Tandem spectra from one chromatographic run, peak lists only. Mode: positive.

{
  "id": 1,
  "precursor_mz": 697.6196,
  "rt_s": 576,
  "data": [[697.618,1.000],[582.550,0.164],[59.064,0.128],[582.525,0.032],[580.542,0.031],[581.531,0.029],[370.347,0.022],[695.333,0.017],[369.353,0.014],[680.628,0.013],[680.604,0.008]]
}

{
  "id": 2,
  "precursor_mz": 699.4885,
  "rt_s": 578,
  "data": [[699.487,1.000],[601.512,0.280],[579.533,0.223],[664.629,0.117],[426.402,0.013],[314.271,0.012],[313.276,0.010],[253.250,0.010],[425.403,0.009],[120.967,0.009],[682.641,0.008],[639.148,0.008],[682.539,0.008],[447.237,0.006],[429.293,0.006],[370.348,0.006],[537.477,0.006],[429.244,0.005]]
}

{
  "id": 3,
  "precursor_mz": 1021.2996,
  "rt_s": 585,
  "data": [[1021.299,1.000],[195.035,0.062],[59.062,0.031],[821.046,0.030],[914.499,0.024],[838.754,0.023],[100.121,0.010],[821.639,0.007],[184.080,0.007]]
}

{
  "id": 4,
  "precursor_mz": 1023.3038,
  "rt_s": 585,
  "data": [[1023.302,1.000],[195.036,0.405],[184.073,0.259],[963.577,0.087],[59.064,0.085],[941.704,0.058],[941.734,0.058],[100.114,0.028],[139.067,0.022]]
}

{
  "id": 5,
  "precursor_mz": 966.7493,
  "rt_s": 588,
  "data": [[966.745,1.000],[429.371,0.178],[430.375,0.172],[621.486,0.158],[445.369,0.035],[446.368,0.034],[645.481,0.023],[949.738,0.021],[647.501,0.019],[695.494,0.018],[504.422,0.009],[848.677,0.008],[603.525,0.005],[311.238,0.005],[669.469,0.005]]
}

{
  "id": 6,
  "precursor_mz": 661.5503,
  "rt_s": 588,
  "data": [[369.349,1.000],[293.210,0.760],[195.039,0.412],[370.364,0.271],[557.134,0.266],[425.414,0.174],[467.453,0.122],[97.107,0.111],[191.200,0.039]]
}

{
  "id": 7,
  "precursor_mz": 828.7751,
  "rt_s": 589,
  "data": [[828.770,1.000],[810.763,0.801],[546.529,0.250],[264.268,0.185],[530.525,0.154],[548.544,0.152],[573.479,0.143],[589.519,0.097],[544.519,0.090],[573.505,0.075],[507.440,0.074],[770.599,0.073],[599.492,0.072],[236.241,0.068],[575.483,0.065],[561.500,0.064],[184.075,0.062],[528.508,0.060]]
}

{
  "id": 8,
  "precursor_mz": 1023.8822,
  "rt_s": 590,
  "data": [[1023.875,1.000],[1005.889,0.388],[184.073,0.105],[605.611,0.034],[264.270,0.022],[195.032,0.018],[941.710,0.017],[873.712,0.015],[586.593,0.014],[847.679,0.012],[787.588,0.012],[609.465,0.012],[829.783,0.011],[195.045,0.010],[767.672,0.009],[604.616,0.008],[1020.611,0.008],[635.489,0.008]]
}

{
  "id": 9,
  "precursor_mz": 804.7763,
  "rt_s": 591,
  "data": [[804.771,1.000],[522.522,0.390],[540.530,0.159],[786.765,0.156],[547.471,0.075],[507.443,0.075],[533.456,0.058],[561.486,0.055],[505.423,0.052],[603.530,0.048],[575.503,0.048],[545.453,0.045],[559.471,0.031],[589.519,0.030],[504.515,0.027],[519.438,0.026],[284.294,0.026],[509.455,0.025]]
}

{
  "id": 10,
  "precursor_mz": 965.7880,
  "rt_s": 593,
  "data": [[965.786,1.000],[429.373,0.300],[771.643,0.096],[445.370,0.072],[88.077,0.033],[503.420,0.016],[652.530,0.016],[446.378,0.016],[907.700,0.016],[874.684,0.015],[430.380,0.014],[906.709,0.014],[948.845,0.013],[899.700,0.013],[948.784,0.011],[877.766,0.010],[217.014,0.009],[445.400,0.009]]
}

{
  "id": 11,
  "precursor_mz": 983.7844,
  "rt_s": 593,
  "data": [[983.790,1.000],[901.701,0.165],[898.694,0.148],[429.373,0.066],[939.722,0.064],[445.368,0.059],[923.668,0.048],[59.064,0.045],[789.642,0.044],[901.737,0.037],[925.706,0.034],[923.734,0.027],[907.702,0.024],[447.369,0.022],[637.488,0.021],[923.632,0.021],[88.076,0.020],[900.706,0.019]]
}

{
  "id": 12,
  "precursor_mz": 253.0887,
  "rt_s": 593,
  "data": [[195.037,1.000],[116.969,0.825],[59.064,0.442],[253.091,0.093],[134.979,0.074],[88.938,0.033],[114.953,0.032],[152.989,0.029]]
}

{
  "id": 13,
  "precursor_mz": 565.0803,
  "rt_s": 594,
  "data": [[371.055,1.000],[195.036,0.276],[329.008,0.119],[565.078,0.080],[310.996,0.047],[268.951,0.038],[353.043,0.036],[116.969,0.031],[295.001,0.014],[252.953,0.013]]
}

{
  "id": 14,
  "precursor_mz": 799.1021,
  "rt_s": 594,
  "data": [[411.047,1.000],[217.018,0.601],[605.072,0.323],[799.098,0.161],[587.061,0.049],[393.037,0.027],[575.511,0.018],[547.471,0.014],[521.452,0.011]]
}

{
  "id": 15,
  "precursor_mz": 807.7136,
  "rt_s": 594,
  "data": [[807.709,1.000],[184.074,0.059],[789.775,0.049],[59.064,0.046],[524.521,0.022],[790.816,0.017],[624.551,0.016],[507.439,0.016],[562.484,0.013],[549.487,0.011],[805.104,0.010],[771.524,0.010],[606.541,0.009],[509.449,0.009],[624.521,0.009],[790.722,0.008],[548.459,0.008],[195.038,0.008]]
}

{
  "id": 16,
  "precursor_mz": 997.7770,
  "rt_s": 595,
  "data": [[429.372,1.000],[195.036,0.120],[445.366,0.080],[196.039,0.028],[430.384,0.019],[446.383,0.019],[980.789,0.017],[915.681,0.015],[487.413,0.014],[165.089,0.011],[503.425,0.010],[197.041,0.010]]
}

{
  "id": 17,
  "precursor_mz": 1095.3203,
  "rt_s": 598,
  "data": [[1095.315,1.000],[195.038,0.135],[900.696,0.097],[1059.876,0.051],[901.690,0.043],[1076.939,0.037],[1091.818,0.033],[59.064,0.033],[1029.841,0.032],[901.725,0.028],[849.684,0.026],[923.710,0.015],[1035.684,0.012],[1029.802,0.012],[666.631,0.010],[116.974,0.010],[901.658,0.009],[195.060,0.009]]
}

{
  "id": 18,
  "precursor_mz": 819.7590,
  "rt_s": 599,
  "data": [[522.459,1.000],[548.474,0.724],[574.489,0.706],[521.454,0.608],[546.458,0.522],[576.505,0.516],[520.443,0.477],[602.521,0.397],[547.470,0.369],[573.486,0.310],[802.694,0.291],[519.440,0.272],[545.456,0.260],[575.500,0.228],[604.536,0.171],[524.475,0.143],[601.515,0.137],[550.490,0.123]]
}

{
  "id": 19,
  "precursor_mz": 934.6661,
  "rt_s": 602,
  "data": [[934.671,1.000],[849.690,0.822],[876.709,0.309],[916.840,0.102],[588.495,0.058],[876.672,0.055],[917.777,0.047],[917.747,0.038],[625.512,0.032],[262.254,0.029],[587.490,0.029],[637.514,0.027],[588.515,0.027],[612.599,0.027],[852.712,0.026],[589.526,0.026],[851.689,0.025],[587.515,0.023]]
}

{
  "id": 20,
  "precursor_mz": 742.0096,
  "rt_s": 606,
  "data": [[742.005,1.000],[577.848,0.292],[659.927,0.112],[576.845,0.047],[706.674,0.025],[739.619,0.018],[706.647,0.017],[482.422,0.012],[467.382,0.009],[659.871,0.008],[552.514,0.008]]
}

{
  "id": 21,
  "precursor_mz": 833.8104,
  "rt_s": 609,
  "data": [[576.505,1.000],[575.500,0.572],[536.472,0.459],[560.473,0.378],[574.489,0.372],[562.487,0.357],[815.800,0.250],[535.471,0.229],[534.457,0.197],[538.489,0.190],[561.488,0.149],[559.471,0.149],[547.469,0.137],[816.711,0.133],[578.524,0.123],[537.491,0.120],[573.485,0.120],[548.471,0.109]]
}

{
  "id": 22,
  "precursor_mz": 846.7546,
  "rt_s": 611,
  "data": [[549.481,1.000],[547.466,0.906],[575.496,0.884],[573.481,0.863],[601.512,0.780],[846.743,0.547],[829.721,0.455],[263.237,0.128],[603.528,0.103],[811.712,0.095],[844.037,0.080],[237.221,0.057],[577.510,0.056],[313.273,0.047],[265.252,0.045],[311.258,0.044],[551.020,0.044],[245.226,0.042]]
}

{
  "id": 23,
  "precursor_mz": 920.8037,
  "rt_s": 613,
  "data": [[575.502,1.000],[647.502,0.312],[623.502,0.274],[903.738,0.235],[599.498,0.226],[311.237,0.076],[649.518,0.069],[313.273,0.066],[621.490,0.065],[902.834,0.037],[577.518,0.035],[293.226,0.034],[573.484,0.026],[337.273,0.022],[601.511,0.021],[885.733,0.021],[269.227,0.020],[287.234,0.017]]
}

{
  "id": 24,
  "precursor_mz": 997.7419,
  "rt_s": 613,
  "data": [[195.036,1.000],[650.522,0.114],[649.526,0.089],[601.524,0.077],[652.532,0.077],[980.677,0.072],[937.721,0.066],[851.717,0.050],[652.555,0.048],[573.485,0.047],[625.509,0.042],[847.764,0.042],[601.498,0.040],[649.500,0.039],[116.967,0.038],[937.766,0.033],[877.722,0.032],[651.528,0.028]]
}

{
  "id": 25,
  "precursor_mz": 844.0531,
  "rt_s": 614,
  "data": [[826.793,1.000],[544.547,0.723],[573.467,0.441],[573.501,0.392],[233.183,0.375],[577.498,0.295],[184.070,0.278],[250.255,0.259],[599.515,0.200],[577.528,0.197],[826.682,0.177],[546.533,0.143],[786.580,0.115],[263.247,0.100],[544.523,0.092],[184.084,0.056],[571.502,0.049],[546.556,0.048]]
}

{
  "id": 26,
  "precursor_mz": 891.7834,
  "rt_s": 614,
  "data": [[578.517,1.000],[580.535,0.868],[577.517,0.574],[874.760,0.376],[579.530,0.334],[576.502,0.293],[604.533,0.213],[575.505,0.189],[618.513,0.098],[590.457,0.057],[265.276,0.048],[603.528,0.048],[592.482,0.046],[576.537,0.038],[873.846,0.037],[587.583,0.035],[888.878,0.032],[550.488,0.032]]
}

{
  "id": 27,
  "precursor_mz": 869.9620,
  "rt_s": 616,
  "data": [[599.505,1.000],[855.759,0.873],[811.652,0.716],[573.472,0.602],[852.712,0.550],[855.720,0.505],[570.556,0.375],[604.519,0.309],[265.272,0.307],[575.502,0.301],[852.747,0.275],[419.342,0.257],[664.644,0.243],[599.531,0.231],[589.599,0.229],[571.448,0.225],[263.243,0.204],[233.199,0.192]]
}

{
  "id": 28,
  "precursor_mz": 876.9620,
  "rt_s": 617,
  "data": [[578.510,1.000],[577.506,0.879],[579.513,0.675],[859.751,0.671],[602.510,0.666],[603.514,0.569],[576.498,0.550],[601.505,0.482],[575.492,0.226],[604.528,0.192],[605.528,0.142],[600.502,0.140],[580.524,0.105],[841.741,0.080],[574.489,0.063],[581.529,0.061],[264.242,0.032],[873.959,0.026]]
}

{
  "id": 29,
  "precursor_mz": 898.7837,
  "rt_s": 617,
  "data": [[601.512,1.000],[881.749,0.895],[599.497,0.879],[898.774,0.614],[603.526,0.359],[863.743,0.171],[263.237,0.119],[339.289,0.094],[603.122,0.086],[895.900,0.079],[337.274,0.078],[261.222,0.065],[265.253,0.061],[575.501,0.061],[625.515,0.053],[602.551,0.045],[245.227,0.044],[602.915,0.041]]
}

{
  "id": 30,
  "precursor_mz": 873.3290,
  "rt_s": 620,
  "data": [[575.499,1.000],[599.500,0.843],[576.503,0.776],[600.504,0.730],[856.741,0.517],[573.485,0.493],[577.515,0.482],[578.519,0.443],[574.488,0.439],[602.519,0.265],[601.517,0.256],[855.739,0.192],[838.730,0.088],[261.221,0.070],[604.535,0.063],[313.273,0.059],[603.532,0.056],[263.237,0.054]]
}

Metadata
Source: Homo sapiens
Material: blood plasma
Clinical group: treatment-resistant depression
Time: baseline before first ECT
Treatment: electroconvulsive therapy
Method: QTOF positive mode
Study: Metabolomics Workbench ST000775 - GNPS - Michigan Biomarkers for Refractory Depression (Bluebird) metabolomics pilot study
